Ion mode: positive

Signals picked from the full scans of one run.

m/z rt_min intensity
333.326 6.58 7.7e3
491.285 6.59 6.1e3
512.808 6.60 5.9e3
512.307 6.61 1.1e4
279.092 6.62 1.0e4
251.636 6.62 8.6e4
452.374 6.62 3.2e4
482.233 6.62 1.8e4
565.255 6.62 9.7e3
965.564 6.62 6.5e3
446.302 6.62 5.8e3
632.219 6.62 5.3e3
464.531 6.63 1.1e5
459.219 6.63 9.3e4
502.264 6.63 8.6e4
464.703 6.63 4.0e4
483.288 6.63 1.9e4
292.300 6.63 1.8e4
464.818 6.63 1.4e4
443.248 6.63 1.1e4
270.609 6.63 1.1e4
520.233 6.63 9.9e3
441.207 6.63 8.4e3
310.310 6.63 6.8e3
530.359 6.63 3.8e4
273.667 6.63 1.9e4
243.644 6.63 1.2e4
272.659 6.63 1.1e4
725.556 6.63 9.7e3
780.517 6.63 6.3e3
528.340 6.64 2.0e4
525.309 6.64 6.9e3
570.353 6.64 9.2e4
632.322 6.64 6.1e3
293.662 6.65 2.5e4
507.361 6.65 1.6e4
485.283 6.65 8.3e3
504.259 6.65 5.6e3
468.531 6.65 1.7e4
254.131 6.65 6.7e3
490.290 6.66 3.5e4
450.296 6.66 3.0e4
253.633 6.66 2.7e4
463.213 6.66 1.2e4
414.357 6.67 1.4e4
736.482 6.67 9.2e3
532.339 6.68 7.3e4
358.367 6.68 5.1e4
274.656 6.68 5.5e4
510.585 6.68 2.9e4
594.306 6.68 2.0e4
283.657 6.68 7.4e3
316.632 6.69 9.0e3
283.661 6.69 8.4e3
391.244 6.69 8.2e3
692.457 6.70 7.7e3
371.275 6.71 3.2e4
349.294 6.71 2.0e4
368.352 6.71 1.8e4
305.269 6.72 3.7e4
350.326 6.72 2.4e4
151.096 6.72 7.1e3
343.223 6.72 6.8e3
486.297 6.72 8.6e4
464.532 6.72 7.2e4
459.219 6.72 5.3e4
464.702 6.72 1.9e4
292.300 6.72 1.3e4
483.287 6.72 9.2e3
293.611 6.72 6.5e3
441.207 6.72 6.3e3
251.636 6.73 5.7e4
502.261 6.73 5.4e4
228.233 6.73 1.6e4
482.234 6.73 1.1e4
520.232 6.73 8.6e3
454.321 6.73 6.4e3
530.357 6.74 6.6e3
648.432 6.74 6.5e3
528.341 6.74 6.5e3
474.295 6.75 1.4e4
494.359 6.75 1.3e4
245.635 6.75 1.2e4
490.262 6.75 8.6e3
447.218 6.75 5.6e3
506.359 6.75 4.0e4
313.273 6.75 6.7e3
272.659 6.75 6.0e3
523.234 6.75 5.6e3
604.407 6.77 5.8e3
590.422 6.77 5.9e3
494.326 6.78 1.9e4
81.522 6.78 1.7e4
143.996 6.78 1.5e4
184.003 6.78 7.4e3
490.331 6.80 9.4e4
167.013 6.80 1.1e4
512.308 6.80 7.2e3
546.401 6.80 5.9e3
264.644 6.80 5.8e3
677.340 6.80 5.4e3
536.370 6.80 2.9e4
394.272 6.80 2.1e4
534.390 6.80 7.9e3
372.287 6.80 5.4e3
142.978 6.81 1.7e4
239.966 6.81 6.8e3
644.376 6.81 3.6e4
341.666 6.81 8.2e3
110.008 6.82 8.6e3
532.383 6.83 4.0e4
112.978 6.83 6.7e3
255.945 6.84 1.0e4
128.019 6.84 7.5e3
134.117 6.85 6.9e3
474.294 6.85 4.0e4
452.530 6.85 3.3e4
245.635 6.85 2.9e4
490.262 6.85 2.3e4
280.300 6.85 7.5e3
470.233 6.85 5.9e3
447.218 6.86 1.3e4
279.096 6.86 9.8e3
324.290 6.87 7.2e3
346.270 6.87 6.6e3
496.373 6.87 6.4e3
494.358 6.87 2.5e4
472.398 6.87 5.9e3
486.293 6.87 5.9e3
260.638 6.88 5.6e4
520.271 6.88 4.6e4
477.230 6.88 2.2e4
725.554 6.88 1.6e4
566.275 6.88 1.1e4
518.255 6.88 5.7e3
588.256 6.88 5.3e3
504.303 6.89 9.5e4
482.546 6.89 2.7e4
538.243 6.89 1.0e4
360.362 6.89 8.6e3
501.297 6.89 8.1e3
450.356 6.90 1.9e4
428.584 6.90 1.7e4
562.324 6.90 1.7e4
631.327 6.90 9.4e3
546.593 6.90 6.8e3
281.662 6.91 8.1e4
524.602 6.91 4.2e4
608.324 6.91 2.9e4
184.072 6.91 1.4e4
506.359 6.91 7.9e3
240.099 6.91 7.1e3
487.278 6.91 6.7e3
524.785 6.91 5.5e3
490.330 6.91 2.3e4
323.639 6.91 9.7e3
625.312 6.91 7.8e3
543.344 6.91 6.3e3
290.669 6.91 5.6e3
104.107 6.92 5.9e4
454.390 6.95 7.1e4
371.265 6.96 9.4e3
526.311 6.96 8.2e3
625.393 6.96 5.4e3
478.330 6.97 1.6e4
184.985 6.98 9.6e3
309.204 6.98 8.8e3
99.513 6.98 7.4e3
124.087 6.98 4.5e4
312.361 6.98 7.8e3
217.104 6.98 6.2e3
140.998 6.99 1.3e4
115.964 6.99 6.1e3
508.341 6.99 8.5e3
225.911 6.99 6.0e3
508.336 7.00 7.6e3
387.204 7.00 5.8e3
364.302 7.00 5.4e3
425.215 7.00 9.9e4
628.381 7.00 2.8e4
808.575 7.00 1.0e4
285.241 7.00 9.4e3
279.094 7.01 4.4e4
198.940 7.01 9.8e3
338.344 7.01 8.0e3
725.554 7.02 6.9e4
566.275 7.02 4.5e4
782.565 7.02 1.9e4
780.549 7.02 1.6e4
572.369 7.02 1.4e4
583.264 7.02 1.0e4
808.583 7.02 1.0e4
588.256 7.02 9.9e3
832.578 7.02 7.6e3
806.563 7.02 6.6e3
269.643 7.02 3.6e4
520.773 7.02 1.9e4
529.257 7.02 1.8e4
550.387 7.02 1.7e4
512.283 7.02 1.5e4
